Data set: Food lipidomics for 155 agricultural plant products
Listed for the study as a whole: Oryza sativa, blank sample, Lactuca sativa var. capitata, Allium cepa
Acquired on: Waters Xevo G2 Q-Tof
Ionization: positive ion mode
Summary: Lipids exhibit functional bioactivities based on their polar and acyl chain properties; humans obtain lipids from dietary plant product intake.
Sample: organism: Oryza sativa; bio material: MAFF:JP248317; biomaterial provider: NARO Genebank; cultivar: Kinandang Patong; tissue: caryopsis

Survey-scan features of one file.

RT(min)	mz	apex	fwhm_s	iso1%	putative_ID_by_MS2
7.19	890.779	3.7e4	8	66	C55H104NO7+
7.19	917.715	5.8e3	6	35
7.19	933.699	2.1e3	10	65
7.21	931.802	2.2e3	11	-
7.23	881.754	2.8e3	7	40
7.23	937.723	2.1e3	11	48
7.25	916.795	3.3e4	8	66
7.25	921.749	3.8e3	9	93
7.27	862.746	5.8e3	13	-
7.28	722.663	4.8e3	7	55
7.31	863.752	4.0e3	10	-
7.33	853.681	2.2e3	4	-
7.34	812.653	2.2e4	6	61
7.34	893.798	4.1e3	12	-
7.34	392.288	3.0e3	14	-
7.36	279.157	2.4e3	5	-
7.41	919.818	6.1e3	11	42
7.43	888.763	7.6e4	7	62	C55H102NO7+
7.43	893.718	7.5e3	6	49
7.43	929.789	6.4e3	7	71
7.43	909.700	2.8e3	8	46
7.48	764.667	2.8e3	6	46
7.49	914.780	8.7e4	8	60	C57H104NO7+
7.49	955.806	6.8e3	8	77
7.50	919.736	8.5e3	6	56
7.50	935.710	2.6e3	10	82
7.50	279.160	2.1e3	6	-
7.53	840.705	3.6e3	3	55
7.53	147.932	2.2e3	98	-
7.55	919.837	2.2e3	4	-
7.57	724.683	4.4e3	6	51
7.57	790.690	3.5e3	5	-
7.66	864.763	1.5e4	7	64
7.66	816.705	7.9e3	5	63
7.66	946.839	3.1e3	6	-
7.66	905.792	2.4e3	8	37
7.68	893.746	1.2e4	5	30
7.70	920.818	4.3e3	12	48
7.71	916.794	6.9e4	10	61	C57H106NO7+
7.71	921.750	6.5e3	14	60
7.71	957.822	5.0e3	11	-
7.71	944.829	2.5e3	6	50
7.73	890.779	5.1e4	10	58	C55H104NO7+
7.73	921.757	6.8e3	11	58
7.73	931.806	4.8e3	7	58
7.73	937.728	2.3e3	11	64
7.74	896.742	3.6e3	11	-
7.80	842.721	2.7e4	7	53
7.80	958.826	4.0e3	11	39
7.82	766.691	3.2e3	7	45
7.82	946.767	2.3e3	10	85
7.85	419.315	3.7e3	37	-
7.87	868.738	1.3e4	10	62	C55H98NO6+
7.88	792.705	1.9e4	6	48	TG 46:2, C49H90O6 [M+NH4]+
7.90	866.777	7.0e3	6	59
7.92	965.791	2.1e3	8	-
7.94	894.753	3.2e5	7	62
7.94	892.794	4.4e4	5	62
7.94	935.779	1.5e4	7	80
7.94	899.708	1.4e4	7	62
7.94	915.682	7.5e3	7	52
7.94	922.775	5.2e3	7	-
7.94	908.772	4.1e3	7	64
7.94	1010.834	2.2e3	5	-
7.96	818.721	1.5e4	11	55
7.96	933.828	3.2e3	8	64
7.96	948.852	2.3e3	15	-
8.02	918.810	5.9e4	8	65
8.02	857.742	4.5e3	7	-
8.02	883.753	2.4e3	10	34
8.04	960.830	3.9e3	11	52
8.04	859.753	2.7e3	8	34
8.07	844.737	2.5e5	8	59	TG 50:4, C53H94O6 [M+NH4]+
8.07	849.693	1.5e4	8	47
8.07	885.765	1.5e4	6	71	C55H101N2O6+
8.07	865.667	6.1e3	9	70
8.07	948.784	2.7e3	11	-
8.07	914.784	2.3e3	7	-
8.14	768.706	3.9e3	10	33
8.15	875.708	9.3e3	4	52
8.15	891.680	4.2e3	6	-
8.17	870.753	2.8e5	9	61	TG 52:5, C55H96O6 [M+NH4]+
8.17	911.780	1.5e4	8	64	C57H103N2O6+
8.17	710.643	2.8e3	12	-
8.20	794.722	6.8e3	10	50
8.24	896.769	2.4e6	8	60	TG 54:6, C57H98O6 [M+NH4]+
8.24	937.795	6.9e4	9	68	C59H105N2O6+
8.24	897.099	1.1e4	6	-
8.24	924.796	7.0e3	11	65
8.24	1012.850	4.8e3	9	83
8.24	901.768	4.5e3	10	-
8.24	1026.863	3.8e3	9	88
8.27	910.789	5.6e3	9	-
8.27	944.825	5.2e3	9	-
8.27	966.806	4.1e3	12	94
8.27	918.697	4.1e3	9	29
8.30	901.725	1.1e4	14	68
8.30	832.742	5.0e3	11	-
8.30	149.932	2.3e3	32	-
8.30	952.797	2.1e3	14	-
8.32	820.737	1.8e5	7	57	TG 48:2, C51H94O6 [M+NH4]+
8.32	858.753	1.7e4	9	61	TG 51:4, C54H96O6 [M+NH4]+
8.32	825.693	6.9e3	6	-
8.32	862.768	5.5e3	7	-
8.36	884.769	1.2e4	7	57
8.36	920.823	6.6e3	12	34
8.36	782.719	2.1e3	7	-
8.39	846.753	3.7e5	8	59	TG 50:3, C53H96O6 [M+NH4]+
8.39	887.781	2.1e4	8	62	C55H103N2O6+
8.42	808.743	2.5e3	6	51
8.45	988.852	6.3e3	10	58
8.45	893.696	5.1e3	8	-
8.45	878.731	4.2e3	8	-
8.49	872.769	3.3e6	8	60
8.49	913.796	7.5e4	8	67	C57H105N2O6+
8.49	963.639	4.1e3	10	-
8.49	961.644	3.1e3	6	-
8.49	928.823	2.7e3	10	31
8.49	1003.868	2.3e3	10	-
8.56	898.785	3.8e6	8	64	TG 54:5, C57H100O6 [M+NH4]+
8.56	939.811	7.7e4	10	68
8.56	900.153	5.4e4	6	-
8.56	899.932	2.5e4	8	-
8.59	987.658	4.6e3	10	-
8.59	834.752	4.4e3	15	45
8.59	969.826	4.0e3	8	58
8.59	968.826	3.8e3	10	-
8.59	1015.870	3.6e3	8	51
8.59	990.655	2.6e3	12	-
8.62	860.769	2.0e4	10	48	C54H102NO6+
8.62	926.810	7.6e3	12	66
8.62	796.737	6.6e3	10	-
8.62	912.797	6.3e3	12	-
8.62	919.712	5.0e3	10	-
8.65	822.754	1.1e5	8	59	TG 48:1, C51H96O6 [M+NH4]+
8.65	924.800	1.2e4	8	66	C59H106NO6+
8.65	864.781	4.3e3	10	-
8.69	886.785	2.6e4	8	63	C56H104NO6+
8.73	853.724	1.3e4	6	-
8.73	892.801	2.9e3	8	-
8.76	848.768	1.8e6	8	56	TG 50:2, C53H98O6 [M+NH4]+
8.76	889.795	5.3e4	8	69	C55H105N2O6+
8.76	964.852	4.4e3	8	-
8.76	978.867	2.7e3	6	-
8.79	918.814	4.7e3	10	-
8.79	874.386	3.7e3	8	-
8.79	945.825	3.2e3	8	-
8.79	575.502	2.4e3	8	-
8.83	874.785	3.9e6	8	62
8.83	915.811	7.5e4	8	65	C57H107N2O6+
8.83	875.671	5.6e4	6	-
8.83	1004.880	3.4e3	11	81
8.90	900.800	3.8e6	10	64
8.90	902.170	5.6e4	6	-
8.90	1016.886	5.7e3	14	70
8.90	836.771	2.7e3	9	-
8.90	992.677	2.2e3	14	-
8.94	941.826	7.2e4	10	66
8.94	900.685	4.7e4	8	-
8.94	914.815	5.0e3	27	-
8.94	970.840	4.6e3	10	93
8.94	903.652	2.8e3	10	-
8.94	956.846	2.7e3	8	-
8.97	922.729	3.3e3	8	-
8.97	1030.879	2.4e3	12	-
9.00	926.813	1.3e5	8	64
9.00	862.782	2.1e4	8	51	C54H104NO6+
9.00	905.753	9.4e3	6	78
9.03	678.617	2.9e3	8	-
9.07	824.767	5.0e4	8	54
9.07	888.799	3.4e4	10	63	C56H106NO6+
9.10	891.809	3.9e4	10	70
9.10	864.796	5.4e3	14	-
9.10	966.868	4.5e3	6	-
9.14	850.784	1.1e6	8	56
9.14	881.752	4.5e3	11	-
9.14	915.827	2.1e3	12	-
9.17	876.801	3.1e6	11	59	TG 52:2, C55H102O6 [M+NH4]+
9.17	917.828	6.4e4	11	64	C57H109N2O6+
9.17	877.127	1.7e4	6	-
9.17	992.883	5.2e3	11	-
9.17	965.674	3.3e3	6	-
9.17	993.900	2.8e3	11	-
9.21	876.695	4.1e4	10	-
9.21	920.850	3.2e3	15	-
9.21	876.410	2.3e3	9	-
9.28	902.817	3.1e6	10	61	TG 54:3, C57H104O6 [M+NH4]+
9.28	943.844	6.6e4	10	67	C59H111N2O6+
9.28	903.707	4.0e4	10	-
9.28	903.914	2.2e4	8	-
9.28	903.966	1.6e4	8	-
9.28	1032.917	3.3e3	10	-
9.28	903.379	2.9e3	8	51
9.28	991.688	2.7e3	10	-
9.28	903.293	2.1e3	10	-
9.31	902.963	9.8e3	12	-
9.31	692.634	7.6e3	10	-
9.31	1018.903	6.0e3	8	62
9.31	973.861	4.1e3	15	44
9.34	907.775	9.5e3	10	46
9.34	972.861	3.8e3	15	-
9.34	923.747	3.6e3	12	46
9.38	864.799	1.1e4	8	59
9.38	409.382	6.6e3	9	-
9.44	928.832	2.2e5	12	67	TG 56:4, C59H106O6 [M+NH4]+
9.44	890.815	2.3e4	10	65	C56H104O6 [M+NH4]+
9.46	969.858	1.1e4	11	83
9.46	933.788	1.1e4	8	56
9.46	954.843	1.0e4	12	73
9.46	949.759	4.3e3	10	66
9.46	707.654	3.9e3	20	37
9.46	928.723	2.8e3	6	-
9.46	942.851	2.5e3	10	-
9.50	680.633	1.6e4	12	46
9.54	692.634	1.2e4	9	52
9.54	706.649	1.0e4	9	57
9.54	916.832	8.6e3	12	-
9.58	852.800	2.3e4	7	57
9.61	919.841	2.5e4	7	57	C57H111N2O6+
9.61	883.772	1.1e4	10	-
9.61	720.662	8.6e3	9	58
9.61	948.850	3.6e3	9	70
9.61	893.834	3.3e3	12	40
9.64	878.815	5.3e5	10	60	TG 52:1, C55H104O6 [M+NH4]+
9.67	878.817	3.0e5	13	-	TG 52:1, C55H104O6 [M+NH4]+
9.67	904.989	4.3e3	8	-
9.67	906.717	3.1e3	12	-
9.70	904.832	9.3e5	10	61	C57H110NO6+
9.70	694.649	3.2e4	10	53
9.70	945.857	3.0e4	12	76	C59H113N2O6+
9.70	397.382	5.6e3	10	29
9.70	1020.912	4.2e3	12	-
9.70	918.850	4.0e3	8	-
9.70	942.850	2.6e3	12	-
9.74	909.788	1.0e4	12	69
9.74	925.760	4.2e3	8	77
9.74	974.876	3.3e3	15	90
9.74	975.869	2.4e3	14	55
9.81	930.846	3.3e5	11	63
9.84	971.872	1.5e4	9	69
9.84	935.802	1.1e4	10	68
9.84	951.774	4.0e3	9	74
9.84	944.860	3.3e3	13	-
9.84	1046.923	3.1e3	8	-
9.84	931.682	2.3e3	8	-
9.87	409.383	2.4e3	11	-
9.89	892.821	4.6e3	12	58
9.92	392.287	2.8e3	32	-
9.96	982.875	4.4e3	7	72
9.97	956.860	6.7e4	8	66	TG 58:4, C61H110O6 [M+NH4]+
9.97	997.887	4.7e3	6	-
9.97	961.815	4.7e3	7	68
9.97	977.792	2.1e3	5	57
9.98	682.647	4.0e3	6	48
10.00	918.845	6.5e3	8	63
10.00	383.366	2.5e3	7	36
10.04	708.662	2.9e3	8	66
10.07	880.829	1.4e4	7	58	TG 52:0, C55H106O6 [M+NH4]+
10.07	944.861	5.7e3	7	76
10.11	911.801	9.8e3	6	57
10.11	927.774	3.7e3	6	-
10.13	906.846	2.3e5	8	64	C57H112NO6+
10.13	947.873	1.1e4	10	70	C59H115N2O6+
10.13	982.877	4.8e3	7	65
10.13	976.882	2.5e3	12	69
10.13	920.853	2.3e3	17	83
10.17	397.382	6.0e3	8	29
10.20	932.861	2.9e5	9	65	C59H114NO6+
10.20	973.886	1.4e4	10	89	C61H117N2O6+
10.20	696.665	8.3e3	10	50
10.20	953.789	3.6e3	12	-
10.20	1003.910	2.3e3	10	40
10.23	970.875	4.8e3	9	45
10.23	946.884	3.1e3	9	-
10.26	937.813	9.6e3	9	80
10.27	954.799	2.3e3	10	-
10.33	958.876	8.7e4	6	71	C61H116NO6+
10.34	999.902	5.6e3	7	78
10.34	963.831	5.4e3	9	-
10.34	979.805	2.4e3	7	81
10.38	920.860	3.3e3	8	67
10.40	392.285	2.2e3	9	-
10.45	1005.824	3.2e3	7	51
10.47	984.891	8.6e4	7	65	TG 60:4, C63H114O6 [M+NH4]+
10.47	989.851	6.7e3	8	65
10.48	1025.918	5.9e3	7	91
10.51	946.878	6.4e3	9	69
10.54	392.289	2.3e3	11	-
10.57	972.894	8.6e3	6	80
10.57	908.861	4.9e3	7	50
10.60	909.882	2.8e3	4	-
10.62	975.903	4.9e3	7	67
10.63	934.877	6.5e4	7	65
10.64	939.831	5.1e3	10	64
10.70	998.904	3.4e3	7	72
10.75	960.892	1.1e5	11	69	TG 58:2, C61H114O6 [M+NH4]+
10.75	1001.919	8.5e3	8	81
10.75	965.848	7.9e3	9	73
10.75	981.820	3.6e3	8	-
10.75	974.903	2.2e3	15	-
10.82	986.909	1.1e5	6	71	C63H120NO6+
10.84	991.863	6.9e3	7	76
10.84	1027.932	6.7e3	7	75
10.84	1001.934	3.3e3	4	-
10.84	1007.861	2.1e3	5	-
10.84	1008.840	2.1e3	8	67
10.84	1007.822	2.1e3	6	-
10.91	948.893	4.1e3	7	72
10.94	974.908	6.1e3	11	72
10.98	1012.925	1.8e4	7	75	C65H122NO6+
10.99	1017.881	2.7e3	4	48
11.03	170.129	2.8e3	134	-
11.05	419.315	4.6e3	101	-
11.05	147.932	2.3e3	65	-
11.07	392.287	2.8e3	34	-
11.08	1000.924	5.8e3	6	-
11.09	1001.929	4.3e3	6	43
11.09	936.897	3.5e3	8	60
11.10	936.891	4.0e3	4	53
11.16	962.908	5.2e4	7	65	TG 58:1, C61H116O6 [M+NH4]+
11.16	967.865	4.6e3	6	64
11.19	1003.934	4.4e3	10	83
11.24	988.924	8.4e4	9	69	C63H122NO6+
11.24	993.879	6.0e3	10	75
11.26	1029.951	6.8e3	9	82
11.26	1009.851	2.6e3	9	-
11.38	1014.940	2.3e4	7	72	C65H124NO6+
11.40	1019.895	2.4e3	7	72
11.49	976.922	2.8e3	8	-
11.49	228.197	2.8e3	25	-
11.49	279.162	2.2e3	2	-
11.53	1002.939	4.2e3	8	74
11.53	392.295	2.7e3	2	-
11.55	419.315	5.2e3	25	-
11.55	392.289	3.0e3	4	-
11.57	1040.957	2.8e3	6	97
11.58	427.377	2.2e3	33	-
11.59	251.185	2.3e3	75	-
11.68	228.194	2.5e3	4	-
11.69	170.130	3.5e3	83	10
11.70	392.287	2.8e3	37	-
11.78	990.940	1.4e4	9	70	C63H124NO6+
11.87	1016.956	1.6e4	10	73	TG 62:2, C65H122O6 [M+NH4]+
11.95	129.104	2.2e3	4	-
11.96	149.932	2.3e3	72	-
12.04	1043.975	2.8e3	10	-
12.05	279.160	2.2e3	27	-
12.07	1042.972	3.3e3	8	-
12.11	228.197	2.8e3	39	-
12.13	279.157	2.8e3	6	-
12.14	427.375	2.3e3	10	-
12.16	391.283	1.0e4	202	-
12.19	121.123	2.8e3	233	-
12.21	392.286	2.7e3	21	-
12.30	149.024	2.2e3	24	-
12.32	251.185	2.4e3	12	-
12.38	147.932	2.4e3	34	-
12.38	149.023	2.1e3	8	-
12.40	419.315	5.1e3	54	26
12.48	279.160	2.1e3	17	-
12.53	1018.968	2.6e3	9	-
12.58	392.288	2.3e3	12	-
12.64	228.197	2.6e3	13	-
12.81	149.932	2.2e3	32	-
12.86	541.874	1.3e4	2	15
12.86	527.857	9.0e3	2	13
12.86	555.890	6.9e3	2	-
12.87	495.832	3.4e3	2	-
12.87	569.905	2.8e3	2	-
12.87	498.842	2.7e3	2	-
12.87	481.816	2.3e3	2	30
12.87	512.854	2.2e3	2	-
12.92	541.874	2.5e3	2	-
12.94	147.932	2.6e3	19	-
13.00	190.958	2.7e3	1	-
13.17	144.983	1.3e4	37	6
13.22	146.981	6.4e3	27	-
13.54	183.102	2.1e3	38	-
13.87	229.145	2.1e3	4	-
13.92	227.128	3.5e3	39	-
13.97	211.134	2.1e3	27	-
14.02	183.102	2.2e3	32	-
14.18	211.131	2.2e3	3	-
14.19	227.128	3.1e3	7	-
14.26	227.129	2.6e3	3	-
14.28	211.134	2.2e3	22	-
14.36	183.102	2.7e3	6	-
14.41	227.129	2.5e3	9	-
